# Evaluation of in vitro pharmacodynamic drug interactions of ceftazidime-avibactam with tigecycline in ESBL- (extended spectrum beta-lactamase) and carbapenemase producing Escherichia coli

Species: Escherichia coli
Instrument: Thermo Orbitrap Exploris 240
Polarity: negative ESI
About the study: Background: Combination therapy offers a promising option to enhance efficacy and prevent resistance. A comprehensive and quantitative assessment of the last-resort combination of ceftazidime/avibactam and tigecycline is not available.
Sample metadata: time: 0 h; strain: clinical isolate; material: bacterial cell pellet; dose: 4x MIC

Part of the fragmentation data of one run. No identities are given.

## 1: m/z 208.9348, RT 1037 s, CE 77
132.2336 (100), 72.1691 (99), 66.9106 (97)

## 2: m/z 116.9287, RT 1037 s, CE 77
116.9287 (100), 99.9260 (32), 98.9052 (1), 90.0097 (1), 73.9765 (1), 73.0298 (4), 60.0042 (1), 42.9889 (1)

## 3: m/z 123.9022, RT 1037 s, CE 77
123.9022 (100), 55.0257 (6), 44.0147 (5), 41.0146 (12)

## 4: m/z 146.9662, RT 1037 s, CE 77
94.0650 (6), 61.9885 (100), 52.5684 (6)

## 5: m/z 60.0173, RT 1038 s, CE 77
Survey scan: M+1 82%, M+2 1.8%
60.0173 (100)

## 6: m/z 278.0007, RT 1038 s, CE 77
206.8464 (100), 180.8410 (84), 169.6883 (78), 110.6839 (91), 69.1143 (84)

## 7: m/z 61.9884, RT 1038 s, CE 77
61.9885 (100), 45.9935 (7)

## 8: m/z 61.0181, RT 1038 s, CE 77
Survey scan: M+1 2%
61.0181 (100)

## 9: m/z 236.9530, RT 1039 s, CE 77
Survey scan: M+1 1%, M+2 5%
134.8979 (3), 116.9287 (100), 99.9259 (38), 83.9411 (3), 76.9703 (5), 53.9163 (3), 52.0065 (3)

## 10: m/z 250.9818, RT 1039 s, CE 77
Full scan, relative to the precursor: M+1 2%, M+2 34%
196.9945 (100), 178.9842 (92), 64.5214 (87), 54.3955 (86)

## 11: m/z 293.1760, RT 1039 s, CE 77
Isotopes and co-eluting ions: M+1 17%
274.8807 (53), 236.1050 (52), 221.1547 (100), 220.1464 (44)

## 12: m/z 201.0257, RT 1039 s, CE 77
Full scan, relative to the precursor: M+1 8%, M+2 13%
139.2326 (4), 120.4254 (4), 75.0475 (5), 74.9562 (4), 59.0139 (100)
